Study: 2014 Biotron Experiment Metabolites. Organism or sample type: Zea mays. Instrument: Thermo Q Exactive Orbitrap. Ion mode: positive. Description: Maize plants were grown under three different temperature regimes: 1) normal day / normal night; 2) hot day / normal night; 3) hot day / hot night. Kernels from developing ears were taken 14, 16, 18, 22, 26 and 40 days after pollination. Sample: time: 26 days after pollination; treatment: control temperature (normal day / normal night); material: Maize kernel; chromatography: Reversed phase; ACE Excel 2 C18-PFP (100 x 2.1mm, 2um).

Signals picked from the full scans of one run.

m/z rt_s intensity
153.091 487 1.1e5
112.520 487 8.4e4
70.013 488 4.9e5
82.023 488 4.3e5
102.063 488 1.1e5
90.009 488 8.2e4
83.518 489 1.4e5
283.059 489 5.7e5
113.036 489 1.7e5
609.227 489 1.3e5
176.071 489 1.1e5
295.587 490 4.1e5
254.560 490 2.4e5
489.140 490 2.2e5
267.085 490 1.9e5
284.060 490 1.4e5
277.070 490 9.6e4
112.520 490 9.2e4
487.194 490 1.4e6
470.166 490 1.3e6
380.134 490 2.1e5
284.078 490 1.2e5
262.546 490 9.9e4
554.119 490 1.6e5
102.007 491 2.6e5
269.566 491 2.1e5
83.518 491 1.7e5
522.159 491 2.0e5
82.020 491 9.5e4
290.079 492 1.7e5
525.290 492 1.1e5
102.006 493 2.3e5
237.552 493 1.7e5
520.334 493 9.5e4
360.106 493 9.6e5
130.065 493 5.0e5
355.151 493 1.8e5
217.038 493 1.5e5
320.113 493 1.2e5
209.052 493 8.2e5
70.013 493 4.3e5
102.046 493 3.2e5
102.056 493 1.2e5
422.077 493 1.2e5
91.028 494 7.5e5
127.112 494 2.2e5
109.102 494 1.5e5
102.062 495 2.8e5
269.172 495 1.5e5
89.507 495 1.2e6
379.100 495 1.3e5
88.510 496 9.5e4
149.024 496 8.2e4
102.055 496 1.0e5
91.028 497 7.0e5
225.076 497 7.3e5
207.065 497 3.7e5
254.068 497 3.3e5
409.110 497 6.5e5
233.555 497 1.6e5
89.507 498 1.3e6
331.137 498 1.2e5
215.081 498 1.1e5
194.568 498 1.8e5
194.045 498 1.4e5
212.055 498 9.0e4
262.546 499 9.1e4
492.147 499 7.9e5
470.165 499 6.3e5
254.560 499 3.8e5
535.108 499 4.3e5
569.314 499 8.1e4
89.507 500 1.3e6
82.023 500 4.3e5
112.520 500 1.1e5
91.028 500 7.7e5
203.139 501 9.4e4
83.518 502 1.6e5
170.118 502 2.0e5
188.128 502 1.8e5
89.507 503 1.3e6
70.013 503 4.5e5
103.038 503 2.7e5
102.013 503 1.6e5
102.056 503 1.2e5
102.050 503 8.6e4
238.141 504 1.3e5
91.028 504 6.8e5
102.062 504 3.1e5
111.522 504 2.8e5
90.009 504 8.1e4
90.508 504 2.0e5
123.546 504 8.9e4
82.023 505 4.6e5
112.520 505 9.2e4
89.507 505 1.3e6
102.015 505 8.1e4
102.023 505 2.3e5
83.518 505 1.6e5
174.999 506 1.3e5
112.018 506 1.2e6
91.028 506 7.4e5
195.994 506 3.0e5
276.989 506 9.6e4
91.505 506 8.2e4
70.013 507 4.2e5
102.046 507 3.5e5
102.007 507 3.0e5
91.025 507 1.2e5
102.062 507 3.1e5
102.006 508 1.7e5
259.050 508 8.7e4
207.065 508 1.2e5
292.586 508 1.1e5
137.133 509 9.8e4
89.507 509 1.3e6
102.023 509 2.7e5
220.935 509 1.8e5
493.281 509 8.5e4
99.015 510 2.0e5
155.505 510 1.1e5
195.119 511 1.6e5
70.013 511 4.3e5
82.023 511 4.3e5
273.167 511 1.6e5
235.094 511 1.0e5
82.020 512 8.7e4
380.081 512 9.8e4
70.013 512 3.1e5
102.062 512 3.1e5
83.518 512 1.7e5
102.015 512 8.3e4
172.133 513 9.6e5
102.008 513 3.0e5
146.571 513 1.3e5
109.525 513 9.6e4
174.055 513 3.0e5
164.523 513 2.7e5
163.046 513 2.4e5
217.191 513 2.3e5
187.097 513 8.3e4
156.537 513 1.2e6
177.050 513 1.0e6
155.107 513 1.3e5
252.157 513 8.7e4
146.060 514 3.1e5
214.047 514 1.2e5
165.542 514 9.0e4
212.126 515 1.2e5
89.507 515 1.3e6
88.076 515 1.0e6
148.548 515 9.0e4
210.089 515 8.9e4
621.109 516 9.1e5
350.544 516 2.3e5
109.102 516 1.3e5
82.020 516 1.0e5
209.052 516 9.8e4
623.115 516 9.6e4
320.113 517 2.6e5
70.013 517 4.5e5
269.565 517 2.1e5
622.113 517 2.8e5
351.046 517 1.0e5
522.159 517 9.5e4
229.141 518 2.1e5
112.520 518 9.1e4
88.510 518 1.0e5
206.082 518 8.9e4
89.507 519 1.4e6
224.058 519 8.9e4
102.006 519 1.9e5
102.046 520 3.2e5
83.518 520 1.8e5
102.050 520 1.1e5
113.017 520 1.8e5
102.007 521 3.1e5
70.013 521 4.5e5
82.023 521 4.2e5
148.052 521 2.7e5
91.025 521 1.2e5
168.565 521 1.2e5
90.009 521 9.5e4
73.532 522 1.4e5
102.056 522 1.2e5
339.037 522 8.3e4
112.520 523 1.0e5
128.107 523 1.1e5
102.012 523 1.6e5
233.555 523 1.0e5
91.025 524 1.2e5
285.131 524 8.2e4
267.156 525 3.1e5
82.020 525 1.0e5
89.507 525 1.3e6
90.009 525 9.0e4
70.013 526 4.3e5
89.507 526 1.4e6
82.023 526 4.3e5
109.023 528 9.6e5
